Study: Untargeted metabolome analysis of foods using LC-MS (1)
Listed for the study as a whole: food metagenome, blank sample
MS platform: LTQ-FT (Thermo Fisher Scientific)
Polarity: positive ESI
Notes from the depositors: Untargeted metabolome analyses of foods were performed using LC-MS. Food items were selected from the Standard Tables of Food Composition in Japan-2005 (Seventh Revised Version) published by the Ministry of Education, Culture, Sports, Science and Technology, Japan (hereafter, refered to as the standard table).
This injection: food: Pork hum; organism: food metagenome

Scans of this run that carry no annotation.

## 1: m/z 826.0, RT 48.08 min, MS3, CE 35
{"mz": [302.0, 322.4, 348.9, 404.1, 410.2, 428.4, 437.6, 478.4, 518.2, 593.5, 611.2, 614.3, 617.1, 631.1, 675.5, 676.8, 677.6, 680.5, 695.1, 697.4, 704.2, 719.4, 720.0, 726.9, 728.0, 729.7, 746.5, 749.2, 762.0, 769.0, 776.1, 780.9, 796.4, 803.3, 809.8, 812.1],
 "intensity": [303, 1196, 1050, 479, 892, 1254, 414, 928, 1158, 795, 279, 1370, 1686, 1836, 1990, 593, 605, 867, 2113, 778, 459, 2119, 458, 2052, 2393, 700, 626, 1242, 4497, 318, 2151, 763, 848, 807, 626, 10000]}

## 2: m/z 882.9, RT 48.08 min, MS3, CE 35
{"mz": [353.4, 410.9, 470.2, 616.5, 634.6, 655.4, 672.5, 705.2, 711.2, 719.5, 724.0, 731.7, 732.6, 752.2, 756.4, 760.7, 776.8, 784.9, 787.7, 797.6, 801.4, 806.1, 818.2, 819.1, 824.6, 826.4, 838.9, 848.4, 854.7, 860.5, 861.2, 864.9, 865.6, 869.0, 870.6, 873.9],
 "intensity": [952, 876, 928, 1184, 914, 1145, 1255, 1696, 825, 1377, 1059, 2317, 1077, 1033, 2954, 1958, 962, 959, 1652, 1501, 1522, 1860, 8965, 2139, 1322, 3723, 1445, 992, 893, 1698, 2742, 1859, 1223, 10000, 1110, 1272]}

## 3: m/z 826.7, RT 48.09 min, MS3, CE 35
{"mz": [292.8, 484.5, 580.0, 599.6, 631.5, 643.1, 655.5, 663.4, 667.1, 671.4, 672.5, 675.5, 679.2, 681.4, 690.1, 697.5, 704.7, 719.7, 720.4, 727.0, 728.5, 730.3, 736.4, 742.2, 747.4, 755.0, 761.5, 762.7, 763.7, 769.8, 777.4, 803.2, 804.8, 812.1, 812.9, 817.8],
 "intensity": [1531, 2729, 2153, 908, 2991, 933, 1176, 1044, 917, 1388, 1211, 2273, 2134, 1611, 1586, 892, 3054, 2720, 1710, 1144, 1714, 1119, 954, 1203, 936, 1710, 1783, 1261, 1221, 2766, 1451, 906, 2147, 10000, 2522, 4807]}

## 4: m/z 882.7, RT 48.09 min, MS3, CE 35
{"mz": [324.5, 421.2, 458.4, 512.3, 555.4, 600.2, 616.0, 625.6, 658.3, 672.9, 711.6, 719.4, 732.4, 744.5, 747.2, 754.3, 771.0, 775.9, 777.6, 784.5, 787.0, 788.5, 792.0, 818.5, 826.2, 827.4, 833.8, 834.9, 835.5, 848.5, 860.0, 861.3, 864.7, 865.7, 868.6, 874.3],
 "intensity": [663, 587, 879, 1621, 569, 672, 605, 668, 881, 1981, 2010, 1133, 2441, 820, 775, 2465, 787, 1295, 1024, 1533, 1406, 786, 2382, 3738, 2598, 1211, 975, 904, 710, 2842, 995, 798, 2366, 1908, 10000, 800]}

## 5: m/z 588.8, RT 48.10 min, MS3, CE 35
{"mz": [211.3, 291.8, 365.7, 480.9, 513.3, 515.3, 518.3, 523.3, 541.8, 550.9, 552.0, 555.8, 568.2, 573.8, 574.9],
 "intensity": [334, 221, 903, 789, 7417, 242, 542, 535, 2346, 10000, 519, 382, 506, 931, 944]}

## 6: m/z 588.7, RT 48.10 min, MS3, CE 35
{"mz": [314.4, 315.1, 448.2, 480.9, 513.4, 515.5, 519.6, 541.6, 543.6, 551.0, 555.6, 561.1, 582.7],
 "intensity": [861, 1012, 400, 3513, 10000, 884, 1915, 3901, 1312, 9043, 346, 544, 773]}

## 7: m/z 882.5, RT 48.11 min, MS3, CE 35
{"mz": [292.4, 367.0, 450.0, 534.4, 598.9, 602.2, 618.1, 624.7, 633.6, 666.6, 672.6, 699.7, 710.9, 711.6, 726.6, 730.2, 731.8, 737.1, 744.5, 753.8, 777.4, 784.6, 787.5, 792.6, 804.0, 812.0, 817.9, 824.6, 825.4, 826.1, 834.1, 845.2, 860.7, 862.1, 868.6, 873.7],
 "intensity": [718, 587, 766, 1072, 1143, 815, 1998, 1251, 622, 1952, 1488, 848, 933, 973, 864, 1440, 2964, 3042, 1608, 2139, 2864, 2642, 2202, 2751, 4055, 1443, 6152, 1210, 1881, 4561, 1465, 961, 1114, 1187, 10000, 1803]}

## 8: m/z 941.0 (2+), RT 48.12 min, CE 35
{"mz": [421.3, 441.3, 616.2, 685.3, 728.5, 730.3, 731.0, 731.6, 742.5, 787.5, 795.4, 812.7, 817.1, 826.2, 868.7, 873.8, 882.8, 898.7, 899.8, 924.0, 983.5, 1094.7, 1095.7, 1131.8, 1139.6, 1140.8, 1151.8, 1152.8, 1264.9, 1266.0, 1440.8, 1441.9, 1461.0, 1462.1, 1590.1, 1822.5],
 "intensity": [623, 547, 542, 473, 373, 1130, 994, 1270, 710, 854, 423, 412, 550, 4978, 550, 688, 10000, 1219, 474, 511, 560, 1794, 643, 355, 929, 616, 3708, 1584, 967, 401, 2496, 2080, 1859, 1165, 486, 643]}

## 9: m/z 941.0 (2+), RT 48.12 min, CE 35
{"mz": [421.1, 441.4, 550.2, 615.2, 617.2, 730.4, 731.1, 742.4, 769.5, 777.5, 781.7, 787.5, 795.5, 812.0, 816.8, 817.9, 826.0, 868.6, 873.9, 882.6, 898.7, 923.7, 983.6, 1053.1, 1094.7, 1131.7, 1139.7, 1151.8, 1152.9, 1196.7, 1264.8, 1440.8, 1441.9, 1460.9, 1461.9, 1590.0],
 "intensity": [524, 994, 382, 387, 396, 1919, 880, 676, 514, 317, 338, 867, 892, 803, 359, 326, 7271, 699, 1149, 10000, 1251, 693, 685, 369, 2019, 323, 1483, 5225, 613, 410, 1698, 4949, 390, 2944, 366, 446]}

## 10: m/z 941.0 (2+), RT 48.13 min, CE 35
{"mz": [421.2, 441.3, 730.6, 731.6, 742.4, 743.6, 787.3, 795.7, 817.6, 826.2, 827.1, 868.8, 873.9, 874.7, 882.5, 883.2, 898.7, 899.7, 923.8, 983.6, 984.5, 1094.7, 1095.8, 1139.7, 1140.8, 1151.7, 1152.8, 1153.9, 1264.9, 1265.9, 1440.8, 1441.9, 1442.9, 1460.9, 1462.0, 1463.1],
 "intensity": [685, 620, 2161, 2356, 831, 458, 686, 1050, 647, 7891, 1505, 1151, 1302, 519, 5361, 10000, 1475, 541, 1047, 1006, 514, 1487, 944, 1553, 800, 3894, 2607, 609, 881, 695, 2915, 1866, 790, 1829, 1528, 771]}

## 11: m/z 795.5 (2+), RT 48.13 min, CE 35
{"mz": [439.4, 441.5, 478.4, 512.3, 566.2, 574.3, 614.9, 624.0, 632.8, 640.7, 646.5, 657.4, 671.4, 674.3, 680.5, 727.9, 737.2, 742.6, 781.6, 830.5, 848.8, 864.6, 898.6, 905.5, 977.8, 1034.7, 1094.8, 1131.7, 1132.8, 1149.8, 1150.9, 1151.8, 1264.8, 1341.9, 1342.9, 1359.8],
 "intensity": [498, 753, 1018, 696, 1394, 508, 1835, 524, 1011, 467, 428, 1045, 4001, 834, 3865, 3389, 6123, 1536, 459, 2876, 817, 531, 1494, 483, 514, 1106, 2764, 10000, 1027, 2195, 898, 3008, 1028, 6045, 1083, 527]}

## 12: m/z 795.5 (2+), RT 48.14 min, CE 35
{"mz": [421.3, 441.3, 478.3, 496.4, 518.1, 566.5, 615.0, 625.5, 633.0, 646.3, 657.3, 671.6, 674.2, 680.8, 713.9, 728.1, 737.2, 742.5, 830.6, 831.7, 887.6, 898.7, 899.7, 921.7, 977.6, 1094.7, 1095.8, 1131.7, 1132.8, 1149.8, 1150.9, 1151.8, 1152.8, 1265.0, 1341.8, 1342.9],
 "intensity": [709, 1896, 1366, 700, 1013, 1268, 2739, 571, 1234, 719, 908, 4578, 1938, 2288, 696, 4719, 6050, 1981, 2607, 1082, 776, 2036, 701, 674, 591, 1837, 1093, 10000, 4087, 1443, 1080, 2139, 1359, 735, 5869, 3352]}

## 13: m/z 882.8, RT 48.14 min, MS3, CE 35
{"mz": [330.7, 410.3, 478.4, 487.7, 602.6, 656.6, 671.5, 672.5, 699.4, 712.2, 719.7, 720.6, 730.3, 737.7, 744.5, 745.3, 754.3, 755.8, 757.0, 763.2, 776.7, 784.7, 798.4, 801.1, 817.5, 818.6, 824.6, 826.0, 834.3, 848.7, 849.6, 859.6, 860.6, 868.5, 869.2, 870.0],
 "intensity": [1656, 2415, 1689, 1473, 2595, 4568, 2443, 5752, 2583, 1854, 3650, 2737, 1908, 1482, 1846, 2300, 3997, 1600, 1676, 2245, 3130, 4900, 1648, 3328, 4619, 5117, 2886, 9521, 3850, 1703, 1499, 3013, 2891, 6323, 10000, 1986]}

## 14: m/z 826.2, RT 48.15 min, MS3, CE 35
{"mz": [225.2, 292.1, 339.4, 371.2, 409.4, 419.1, 420.9, 427.5, 484.0, 490.3, 502.3, 523.2, 562.6, 567.7, 571.7, 631.3, 663.5, 673.8, 676.0, 712.6, 719.7, 728.1, 728.7, 730.8, 733.6, 736.4, 741.6, 769.4, 771.2, 776.5, 786.6, 802.9, 804.4, 812.3, 817.2, 824.0],
 "intensity": [504, 1221, 628, 1063, 1105, 806, 597, 528, 1214, 804, 573, 535, 537, 923, 696, 536, 621, 1044, 1860, 2136, 3684, 1892, 2452, 2861, 490, 2239, 1816, 2629, 2869, 2476, 497, 2651, 2861, 10000, 633, 1043]}

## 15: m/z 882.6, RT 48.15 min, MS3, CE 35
{"mz": [407.5, 439.2, 455.4, 486.7, 489.2, 523.7, 563.5, 566.5, 594.5, 615.4, 622.7, 625.3, 640.6, 654.6, 672.5, 683.4, 703.0, 714.3, 720.1, 720.8, 732.1, 744.7, 753.8, 783.6, 784.4, 785.1, 787.3, 804.0, 805.8, 818.2, 826.4, 841.7, 849.4, 860.7, 868.2, 869.3],
 "intensity": [1354, 1074, 998, 1978, 956, 1456, 3718, 5859, 1465, 1686, 1221, 1246, 2177, 1017, 1191, 1670, 1449, 3665, 1217, 2169, 3403, 1370, 2139, 1953, 4077, 1871, 2981, 1121, 985, 6821, 2610, 1281, 1202, 10000, 6294, 1852]}

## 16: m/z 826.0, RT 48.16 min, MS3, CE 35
{"mz": [292.0, 301.9, 354.3, 420.9, 430.5, 455.6, 457.3, 523.5, 610.6, 615.9, 642.9, 658.2, 663.5, 668.3, 683.5, 699.4, 718.8, 719.7, 721.0, 722.7, 727.9, 730.3, 744.7, 746.7, 752.0, 761.8, 769.8, 778.9, 786.2, 796.3, 803.2, 803.8, 804.5, 808.5, 812.1, 817.6],
 "intensity": [1757, 2068, 754, 1552, 1747, 2617, 2588, 1372, 1448, 3271, 4041, 3687, 2852, 3057, 1108, 1467, 1368, 2805, 6724, 2905, 2593, 2043, 3152, 5166, 4216, 5625, 9160, 2148, 2067, 4465, 3528, 1943, 1720, 4338, 10000, 5576]}

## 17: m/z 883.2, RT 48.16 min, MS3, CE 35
{"mz": [411.7, 564.2, 607.9, 616.6, 672.8, 712.3, 719.7, 720.6, 727.7, 728.5, 732.4, 733.1, 736.5, 740.4, 744.4, 745.2, 754.6, 755.3, 770.2, 776.7, 777.4, 781.3, 785.2, 796.9, 809.5, 817.2, 818.0, 818.8, 824.6, 827.4, 845.8, 851.4, 869.1, 869.8, 870.5, 873.8],
 "intensity": [1438, 2644, 2307, 5044, 7900, 2333, 2854, 4885, 2169, 1855, 10000, 2189, 3428, 3669, 5605, 3477, 7510, 2172, 4033, 1721, 1913, 1650, 3550, 1681, 3040, 3657, 2710, 5571, 1482, 2484, 2024, 2659, 9404, 1649, 2732, 3242]}

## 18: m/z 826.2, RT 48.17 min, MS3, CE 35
{"mz": [341.5, 429.1, 484.6, 485.2, 536.6, 542.3, 575.5, 577.7, 604.4, 632.2, 669.5, 676.3, 680.6, 694.5, 711.4, 712.5, 719.7, 720.8, 727.4, 728.6, 745.1, 749.7, 753.4, 756.3, 762.1, 778.0, 786.7, 796.6, 803.4, 804.2, 805.0, 808.7, 811.6, 812.5, 813.5, 817.2],
 "intensity": [2334, 2012, 1782, 2152, 2415, 1876, 2266, 1766, 1364, 2191, 2664, 1444, 1409, 3413, 1406, 1477, 7490, 3960, 2443, 4631, 3154, 1997, 1808, 1508, 5312, 3826, 1869, 3186, 10000, 6362, 2119, 1869, 2413, 7085, 2308, 6548]}

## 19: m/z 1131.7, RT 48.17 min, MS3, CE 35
{"mz": [637.5, 830.6, 984.8, 1087.7, 1103.2, 1103.8],
 "intensity": [260, 297, 408, 297, 705, 10000]}

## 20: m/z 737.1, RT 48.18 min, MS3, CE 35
{"mz": [387.3, 453.5, 559.7, 563.5, 614.9, 616.1, 625.3, 632.0, 638.7, 639.8, 672.6, 688.5, 723.1, 728.1],
 "intensity": [1053, 2126, 1533, 1978, 1241, 10000, 3899, 1840, 5361, 271, 1382, 1019, 5459, 1759]}

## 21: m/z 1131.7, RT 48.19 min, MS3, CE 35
{"mz": [983.6, 1087.6, 1103.8],
 "intensity": [291, 219, 10000]}

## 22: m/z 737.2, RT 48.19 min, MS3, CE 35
{"mz": [278.0, 368.2, 393.2, 404.9, 437.3, 453.3, 484.4, 517.8, 535.4, 552.7, 559.5, 586.9, 603.6, 609.4, 615.1, 616.3, 625.6, 633.0, 635.1, 639.1, 654.9, 666.4, 667.0, 671.7, 674.8, 680.6, 684.5, 687.6, 719.7, 723.2, 725.2],
 "intensity": [980, 1901, 249, 906, 1009, 409, 839, 2036, 499, 615, 2228, 4617, 931, 922, 694, 5835, 412, 1959, 852, 5059, 1106, 1047, 477, 10000, 515, 1674, 2900, 3145, 1047, 4197, 837]}

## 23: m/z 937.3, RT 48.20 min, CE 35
{"mz": [456.5, 623.1, 663.8, 715.5, 722.4, 727.6, 741.6, 745.8, 823.1, 845.5, 861.6, 872.6, 882.5, 883.3, 892.9, 893.7, 911.1, 917.2, 918.6, 919.7],
 "intensity": [1804, 1295, 2942, 2179, 883, 633, 1281, 2896, 1700, 1483, 8320, 8789, 1268, 2502, 1416, 1619, 5068, 10000, 2444, 3831]}

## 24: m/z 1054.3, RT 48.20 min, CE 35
{"mz": [439.1, 480.3, 541.3, 546.6, 595.4, 625.8, 626.4, 644.5, 648.4, 676.4, 688.6, 706.9, 765.6, 766.2, 782.5, 783.9, 793.7, 800.5, 877.3, 894.9, 895.6, 920.3, 922.2, 923.5, 940.7, 941.4, 1018.6, 1025.8, 1035.7, 1036.9, 1037.6, 1053.9, 1054.6],
 "intensity": [1191, 748, 582, 1591, 1715, 1511, 2561, 3459, 1794, 324, 2563, 486, 1530, 849, 526, 4514, 3303, 702, 3069, 2264, 1592, 2268, 2620, 1466, 4050, 2812, 3135, 445, 10000, 1992, 2983, 7046, 1230]}

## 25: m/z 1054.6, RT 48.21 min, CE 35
{"mz": [297.7, 448.9, 509.6, 522.5, 596.0, 668.3, 809.5, 923.1, 967.7, 982.1, 1010.7, 1014.9, 1020.0, 1037.6],
 "intensity": [1885, 930, 1965, 3406, 5786, 1857, 2054, 10000, 8418, 1603, 933, 9038, 4238, 8799]}

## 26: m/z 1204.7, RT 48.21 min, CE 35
{"mz": [416.5, 452.6, 505.4, 606.5, 609.5, 624.7, 670.4, 677.6, 720.4, 778.8, 796.7, 828.4, 862.5, 898.5, 916.6, 975.7, 976.9, 979.7, 985.6, 1028.7, 1057.6, 1064.7, 1075.6, 1094.7, 1097.1, 1118.4, 1123.6, 1139.2, 1144.9, 1151.7, 1152.4, 1175.7, 1176.8, 1183.3, 1186.8, 1187.8],
 "intensity": [1525, 2135, 1686, 1577, 4546, 2357, 2666, 1127, 3359, 3247, 3208, 1136, 1595, 1436, 888, 862, 1481, 2198, 2125, 5303, 10000, 2234, 2649, 1528, 1655, 8062, 4014, 9517, 3137, 906, 4292, 1259, 951, 1245, 4800, 5884]}

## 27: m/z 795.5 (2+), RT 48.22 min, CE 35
{"mz": [421.3, 441.4, 478.5, 566.3, 574.3, 614.9, 633.1, 657.4, 668.7, 671.3, 672.0, 674.4, 680.4, 685.4, 692.5, 728.0, 737.1, 742.3, 753.7, 757.9, 830.6, 848.4, 887.7, 898.6, 921.6, 932.2, 977.8, 1034.7, 1094.8, 1131.7, 1132.6, 1149.5, 1151.8, 1264.8, 1341.8, 1360.0],
 "intensity": [540, 1174, 867, 1099, 337, 1403, 1410, 370, 416, 2927, 462, 999, 1823, 367, 457, 2461, 3706, 717, 345, 764, 2659, 409, 418, 1813, 472, 336, 515, 754, 1375, 10000, 372, 1511, 1956, 684, 4028, 454]}

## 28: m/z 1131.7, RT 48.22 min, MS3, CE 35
{"mz": [830.3, 1088.1, 1103.7],
 "intensity": [714, 399, 10000]}

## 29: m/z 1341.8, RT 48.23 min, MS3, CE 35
{"mz": [512.7, 580.5, 586.8, 830.7, 889.0, 1012.2, 1212.8, 1227.7, 1313.5, 1314.2],
 "intensity": [1514, 297, 310, 569, 874, 404, 958, 784, 8140, 10000]}

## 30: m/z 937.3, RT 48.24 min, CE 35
{"mz": [343.8, 345.1, 525.8, 568.3, 697.6, 708.9, 709.5, 794.5, 814.0, 821.7, 851.4, 853.1, 908.7, 919.7],
 "intensity": [1240, 953, 895, 1714, 2009, 9609, 1715, 1896, 2600, 6987, 10000, 4307, 9565, 4048]}

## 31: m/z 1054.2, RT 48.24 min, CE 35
{"mz": [302.3, 343.0, 512.4, 686.4, 712.4, 765.7, 766.8, 800.6, 894.4, 896.0, 905.6, 906.5, 909.5, 921.4, 939.7, 940.8, 941.4, 993.4, 1020.6, 1029.2, 1035.4, 1036.3, 1037.8, 1039.4],
 "intensity": [1478, 888, 896, 1853, 1476, 961, 2078, 1396, 941, 1366, 1179, 606, 1591, 1305, 527, 3660, 803, 897, 3752, 2334, 10000, 6343, 1000, 1591]}

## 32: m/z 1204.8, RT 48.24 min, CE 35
{"mz": [415.8, 416.5, 574.5, 582.6, 635.5, 669.8, 744.8, 820.7, 845.7, 869.3, 877.9, 887.9, 986.8, 994.5, 1034.7, 1037.9, 1049.6, 1079.1, 1101.9, 1133.8, 1146.8, 1149.0, 1161.4, 1163.8, 1170.1, 1170.8, 1174.0, 1176.8, 1186.7],
 "intensity": [2637, 1200, 1328, 1296, 3284, 866, 473, 866, 1466, 2573, 4543, 2695, 3469, 1595, 2018, 1114, 1080, 3884, 2150, 1636, 6729, 1256, 7388, 3350, 1371, 1742, 10000, 1594, 1227]}

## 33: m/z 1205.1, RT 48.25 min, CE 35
{"mz": [547.9, 576.7, 632.8, 730.3, 742.2, 848.7, 864.1, 882.9, 897.4, 898.7, 899.5, 904.2, 921.7, 978.0, 1011.4, 1020.8, 1069.6, 1088.7, 1094.6, 1095.7, 1098.1, 1117.3, 1118.7, 1146.5, 1151.7, 1158.6, 1159.5, 1161.6, 1162.3, 1165.6, 1167.1, 1171.7, 1173.7, 1177.9, 1184.0, 1187.8],
 "intensity": [1034, 1010, 980, 720, 1564, 1516, 1101, 1798, 3071, 1426, 1069, 798, 1097, 1643, 770, 1019, 1598, 1598, 1224, 2783, 807, 1749, 2646, 3000, 4761, 2061, 703, 6069, 1646, 1675, 931, 10000, 867, 4932, 4348, 9658]}

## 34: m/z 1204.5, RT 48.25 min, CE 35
{"mz": [657.5, 676.7, 719.5, 720.5, 731.1, 759.7, 760.6, 783.5, 808.4, 840.2, 845.0, 939.8, 951.7, 977.8, 993.5, 1004.4, 1007.7, 1040.8, 1043.8, 1057.5, 1065.0, 1065.6, 1067.8, 1082.1, 1086.7, 1117.4, 1118.1, 1127.8, 1157.7, 1159.8, 1168.8, 1175.3, 1176.6, 1185.9, 1187.0, 1187.7],
 "intensity": [1846, 1925, 1163, 1183, 4441, 3364, 2036, 1730, 1899, 1219, 2632, 1680, 1490, 1227, 4036, 4187, 2720, 1339, 1226, 1122, 1615, 1259, 3435, 2319, 3335, 1483, 2123, 1190, 1226, 2803, 1243, 2114, 2720, 10000, 8613, 3459]}

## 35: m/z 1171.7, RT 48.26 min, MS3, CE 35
{"mz": [572.5, 664.0],
 "intensity": [10000, 7847]}

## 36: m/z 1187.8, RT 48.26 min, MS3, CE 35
{"mz": [684.0, 704.9, 794.6, 905.8],
 "intensity": [3435, 10000, 3076, 9058]}

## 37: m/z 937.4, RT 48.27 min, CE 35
{"mz": [246.3, 412.8, 415.4, 625.3, 635.4, 640.2, 673.1, 674.0, 681.3, 722.1, 723.2, 736.9, 797.6, 810.2, 819.4, 838.0, 848.3, 850.1, 864.2, 869.6, 872.4, 891.6, 892.2, 897.4, 899.2, 900.6, 903.0, 910.2, 912.7, 915.5, 917.3, 922.2, 922.8, 925.8],
 "intensity": [205, 300, 691, 584, 475, 875, 1479, 991, 511, 262, 1294, 447, 1411, 2529, 1076, 1360, 3025, 962, 2349, 374, 1527, 1267, 989, 10000, 204, 2081, 3032, 4209, 687, 509, 4370, 5088, 299, 1476]}

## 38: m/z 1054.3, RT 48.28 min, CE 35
{"mz": [427.0, 439.4, 468.2, 507.2, 514.2, 711.7, 756.6, 765.6, 811.5, 833.6, 871.9, 893.8, 895.9, 905.2, 939.7, 940.5, 991.6, 1000.7, 1006.4, 1035.4, 1036.2],
 "intensity": [1091, 1462, 2054, 3574, 2374, 486, 3403, 1926, 1921, 7402, 699, 3491, 10000, 842, 1840, 4766, 780, 1554, 2355, 1090, 6641]}

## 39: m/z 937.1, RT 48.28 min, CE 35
{"mz": [269.6, 318.1, 348.3, 409.2, 413.6, 434.2, 617.5, 629.6, 633.0, 638.4, 660.6, 772.6, 790.8, 795.6, 796.4, 801.4, 803.5, 804.8, 822.6, 827.5, 831.1, 838.6, 848.1, 875.9, 882.9, 884.5, 897.5, 899.8, 901.1, 904.1, 909.6, 910.8, 917.7, 918.7, 920.9, 922.8],
 "intensity": [366, 1497, 889, 2512, 679, 1819, 832, 532, 2947, 236, 323, 963, 799, 3247, 835, 1932, 676, 5298, 367, 1962, 2534, 750, 9414, 497, 1209, 6914, 2576, 3154, 5654, 1394, 7651, 1043, 2278, 2078, 10000, 767]}

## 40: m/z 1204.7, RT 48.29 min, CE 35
{"mz": [512.3, 528.6, 624.4, 679.5, 702.8, 719.7, 731.3, 733.7, 749.6, 819.6, 865.4, 877.2, 879.8, 933.3, 954.8, 971.0, 975.4, 990.5, 994.7, 1004.7, 1010.6, 1058.7, 1064.6, 1066.2, 1073.6, 1087.7, 1102.6, 1117.5, 1118.8, 1156.5, 1161.4, 1172.4, 1177.0, 1182.8, 1185.8, 1186.7],
 "intensity": [2010, 1335, 1168, 1691, 2622, 5430, 1345, 1137, 2413, 1328, 1017, 1349, 2457, 1121, 1659, 1824, 1046, 1234, 3293, 1447, 1710, 2900, 4543, 1593, 1877, 1395, 1268, 1344, 1506, 1028, 1610, 1091, 1321, 7144, 2930, 10000]}
